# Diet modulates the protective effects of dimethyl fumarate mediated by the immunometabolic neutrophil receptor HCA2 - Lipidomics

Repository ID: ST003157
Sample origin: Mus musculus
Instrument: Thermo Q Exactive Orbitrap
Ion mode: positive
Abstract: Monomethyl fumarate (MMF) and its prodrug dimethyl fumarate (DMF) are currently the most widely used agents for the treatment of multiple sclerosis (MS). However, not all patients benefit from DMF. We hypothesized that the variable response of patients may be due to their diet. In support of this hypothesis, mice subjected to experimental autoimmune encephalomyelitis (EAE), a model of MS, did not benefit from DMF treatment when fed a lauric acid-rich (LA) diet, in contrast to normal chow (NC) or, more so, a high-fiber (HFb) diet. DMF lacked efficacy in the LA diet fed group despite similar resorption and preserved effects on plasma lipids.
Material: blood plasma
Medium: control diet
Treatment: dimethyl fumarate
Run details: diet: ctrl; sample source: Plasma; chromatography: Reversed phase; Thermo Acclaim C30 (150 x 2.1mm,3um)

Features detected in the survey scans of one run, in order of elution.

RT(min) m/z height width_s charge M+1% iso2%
2.55 1085.6490 2.4e7 20 1 59 -
2.55 526.3265 1.9e7 13 1 26 -
2.60 1063.6671 2.2e8 11 1 62 21
2.64 520.3372 1.7e9 14 1 29 5
2.64 1039.6674 3.6e8 11 1 61 19
2.64 502.3266 4.8e7 14 1 29 9
2.64 1580.9796 1.2e7 8 1 107 82
2.69 1061.6485 5.3e7 17 1 55 -
2.69 482.3214 1.4e7 17 1 21 -
2.74 455.2696 1.0e8 11 1 30 -
2.74 542.3184 4.2e7 19 1 27 -
2.78 483.2452 1.1e7 19 1 24 -
2.83 1037.6466 1.9e7 11 1 58 -
2.88 1015.6600 2.6e7 20 1 49 -
2.92 546.3515 1.1e8 14 1 32 6
2.92 1042.6840 1.5e7 11 - - -
2.92 570.3519 1.4e7 23 1 31 -
2.96 518.3183 4.5e7 20 1 30 -
2.96 869.8791 1.1e7 26 3 144 -
2.96 855.2035 1.0e7 28 3 128 -
3.02 1013.6481 8.1e7 25 1 52 -
3.02 884.5545 1.4e7 20 3 107 -
3.11 496.3370 2.6e9 18 1 27 5
3.11 991.6675 7.5e8 11 1 53 16
3.11 478.3266 7.9e7 14 1 29 6
3.11 1508.9785 2.6e7 15 1 94 52
3.11 1486.9977 1.9e7 11 1 83 -
3.21 1017.6822 1.7e8 14 1 55 16
3.21 1024.7257 5.3e7 12 1 51 19
3.21 454.2898 1.0e7 12 - - -
3.21 1534.9942 9.8e6 17 1 50 -
3.26 522.3524 8.7e8 14 1 30 5
3.26 529.3959 2.2e8 11 1 29 4
3.26 1043.6974 9.8e7 14 1 55 19
3.26 1050.7412 4.7e7 11 1 59 22
3.26 1039.6639 3.7e7 14 1 52 -
3.26 528.3895 1.3e7 14 - - -
3.31 1065.6792 3.4e7 11 1 69 18
3.31 504.3416 2.1e7 14 1 24 -
3.31 1072.7228 1.2e7 11 1 58 -
3.35 544.3340 4.0e7 16 1 28 4
3.40 540.3625 1.3e7 11 1 28 -
3.40 689.1154 1.1e7 16 3 101 -
3.44 645.0896 1.7e7 16 3 97 -
3.44 659.7649 1.5e7 16 3 99 -
3.44 674.4399 1.4e7 19 3 109 -
3.44 936.6045 1.4e7 16 2 101 -
3.44 958.6177 1.0e7 19 2 103 -
3.49 548.3676 3.1e7 14 1 32 7
3.49 892.5785 2.5e7 19 2 92 -
3.49 914.5916 1.9e7 16 2 90 -
3.49 630.4144 1.6e7 19 3 91 -
3.49 615.7389 1.3e7 16 3 107 -
3.53 870.5656 2.8e7 16 2 95 -
3.58 482.3577 3.8e7 14 1 25 4
3.58 848.5527 2.6e7 19 2 91 -
3.58 826.5397 2.2e7 16 2 86 -
3.62 510.3526 8.3e7 11 1 27 5
3.62 804.5269 1.7e7 17 2 87 -
3.62 532.3344 1.6e7 11 1 26 6
3.62 782.5141 1.1e7 17 2 87 -
3.67 616.1735 2.8e7 19 1 39 8
3.72 508.3739 2.1e7 12 1 29 -
3.99 524.3690 3.4e9 10 1 29 5
3.99 1047.7308 9.0e8 10 1 57 19
3.99 1069.7126 1.6e8 15 1 59 20
3.99 506.3584 8.4e7 10 1 29 -
3.99 1593.0738 6.6e7 10 1 95 38
3.99 1331.3932 3.0e7 10 2 125 -
3.99 1593.5756 2.7e7 8 2 231 -
3.99 1571.0917 2.0e7 8 1 82 -
4.03 1070.2142 1.9e7 13 1 31 -
4.03 1073.7465 1.6e7 11 1 60 25
4.06 550.3840 4.7e7 11 1 32 5
4.09 482.3227 1.1e7 11 1 34 -
4.14 546.3509 1.7e8 23 1 29 6
4.14 487.2778 3.6e7 13 1 27 4
4.39 538.3864 4.0e7 11 1 31 6
4.39 510.3918 1.2e7 12 1 28 5
4.79 574.3843 1.4e7 9 1 32 6
4.82 552.4026 2.7e7 12 1 31 6
5.85 675.6767 4.5e7 8 1 50 12
5.85 338.3415 3.6e7 8 1 24 3
5.94 580.4338 1.1e7 13 1 32 7
7.00 780.5528 6.8e7 17 1 48 13
7.00 802.5346 1.1e7 17 1 48 -
7.04 1372.7933 1.3e7 11 1 72 30
7.08 854.5679 6.7e7 14 1 57 17
7.08 876.5497 1.4e7 13 1 54 -
7.12 701.5581 1.2e8 13 1 43 11
7.12 804.5521 7.8e7 15 1 50 -
7.12 723.5396 3.8e7 13 1 43 10
7.12 826.5340 1.6e7 15 1 50 -
7.29 754.5368 1.7e7 13 1 46 12
7.38 830.5680 2.3e8 14 1 54 16
7.38 852.5490 4.2e7 14 1 54 -
7.38 608.4636 2.0e7 15 1 36 8
7.43 780.5523 1.2e8 17 1 48 13
7.43 802.5341 2.1e7 17 1 49 -
7.48 730.5368 4.5e7 16 1 43 12
7.60 804.5518 5.2e7 17 1 53 -
7.65 689.5575 4.8e7 12 1 41 9
7.65 778.5338 4.3e7 19 1 48 -
7.65 792.5518 2.5e7 12 1 48 13
7.65 711.5394 1.4e7 15 1 39 10
7.70 806.5673 6.3e8 16 1 50 14
7.70 756.5521 2.9e8 21 1 46 12
7.70 828.5482 8.1e7 16 1 53 -
7.70 896.5358 1.1e7 16 1 47 19
7.70 1634.1092 1.1e7 13 1 99 55
7.70 1612.1263 1.0e7 16 1 101 50
7.70 1584.0933 1.0e7 13 1 96 -
7.82 780.5521 2.4e8 15 1 48 -
7.82 802.5335 2.7e7 15 1 50 -
7.82 818.5660 1.1e7 15 1 53 18
7.87 599.5015 6.2e7 14 1 45 10
7.87 876.5568 2.8e7 14 1 51 -
7.87 719.5678 1.5e7 11 1 42 -
7.87 881.5125 1.2e7 11 1 50 14
7.87 859.5298 1.1e7 14 1 48 16
7.96 782.5679 1.1e9 14 1 49 13
7.96 1564.1266 3.2e7 11 1 94 46
7.96 1586.1080 2.1e7 14 1 83 71
7.96 803.6029 1.0e7 14 1 48 -
8.00 804.5489 1.1e8 17 1 46 -
8.00 768.5531 3.4e7 15 1 52 13
8.00 625.5175 2.8e7 12 1 47 10
8.00 902.5731 1.4e7 12 1 43 18
8.05 575.5021 2.4e7 15 1 39 7
8.21 794.5678 1.9e7 19 1 50 14
8.21 601.5181 1.2e7 11 1 43 11
8.21 623.5026 1.2e7 11 1 42 -
8.24 744.5529 9.3e7 14 1 45 11
8.24 778.5348 3.0e7 11 1 47 -
8.24 766.5344 1.3e7 12 - - -
8.24 816.5882 1.1e7 12 1 49 -
8.30 1194.8161 5.5e7 11 1 83 35
8.36 828.5479 7.7e7 31 1 52 18
8.36 1562.1093 1.2e7 13 1 90 55
8.39 1634.1085 4.0e7 21 1 127 62
8.39 806.4891 3.6e7 15 1 44 -
8.39 770.5681 2.7e7 21 1 53 13
8.39 806.5055 1.9e7 18 1 53 -
8.39 1634.6114 1.2e7 15 - - -
8.39 806.4664 1.2e7 15 - - -
8.39 2442.1720 1.2e7 10 - - -
8.39 2419.6923 1.1e7 10 - - -
8.44 806.5679 5.6e9 15 1 50 15
8.44 703.5730 8.4e8 11 1 44 10
8.44 1612.1275 5.9e8 13 1 103 56
8.44 1509.1326 1.1e8 11 1 88 45
8.52 725.5545 1.6e7 24 1 46 10
8.52 1535.1509 1.1e7 13 1 100 52
8.55 832.5823 9.7e8 14 1 53 15
8.55 1638.1420 1.0e8 13 1 109 61
8.55 706.5367 3.0e7 16 1 40 12
8.60 1664.1588 2.1e7 14 1 101 57
8.60 1660.1236 2.0e7 14 1 120 65
8.60 1544.2058 1.3e7 11 1 98 52
8.65 738.6455 3.0e8 15 1 46 11
8.65 854.5644 4.6e7 15 1 55 17
8.65 792.5888 3.9e7 13 1 48 -
8.65 760.6275 3.1e7 9 1 46 -
8.65 737.6399 1.4e7 13 - - -
8.65 805.6199 1.1e7 13 - - -
8.71 732.5526 1.5e8 16 1 45 12
8.77 729.5892 2.8e7 13 1 46 11
8.77 858.5975 2.6e7 17 1 49 14
8.77 1586.6099 1.0e7 13 - - -
8.81 782.5685 6.4e9 16 1 49 13
8.81 1564.1289 8.7e8 16 1 94 51
8.81 804.5484 7.0e7 19 1 55 -
8.81 1586.1086 3.8e7 16 1 113 -
8.81 764.5219 2.7e7 13 1 45 13
8.81 1546.0829 2.5e7 10 - - -
8.81 1514.1120 2.4e7 13 1 86 -
8.81 786.5778 2.3e7 19 1 14 -
8.81 2357.6815 1.5e7 10 1 79 58
8.81 2345.6858 1.4e7 10 1 209 -
8.81 2358.1850 1.4e7 10 1 68 54
8.81 1967.4016 1.3e7 10 1 70 47
8.81 1576.1203 1.3e7 19 1 54 -
8.81 1548.0889 1.3e7 10 - - -
8.81 1967.9048 1.2e7 12 1 86 -
8.81 2370.6804 1.1e7 15 1 82 79
8.81 2367.6717 1.0e7 19 - - -
8.81 623.5030 9.8e6 13 1 39 -
8.88 1524.1192 2.7e7 12 1 81 37
8.88 782.4722 1.6e7 12 1 45 -
8.93 1590.1426 2.7e8 12 1 93 52
8.93 570.5456 4.4e7 15 1 38 9
8.93 2394.6854 1.1e7 9 - - -
8.93 2381.6809 1.1e7 12 1 88 -
8.93 1979.4021 9.8e6 12 - - -
8.97 808.5825 2.0e9 12 1 52 14
8.97 1616.1578 6.4e7 8 1 97 54
8.97 820.5808 3.2e7 12 1 48 -
8.97 830.5645 2.9e7 8 1 58 -
9.01 1540.1268 2.1e8 18 1 90 -
9.01 1567.1425 1.8e8 24 - - -
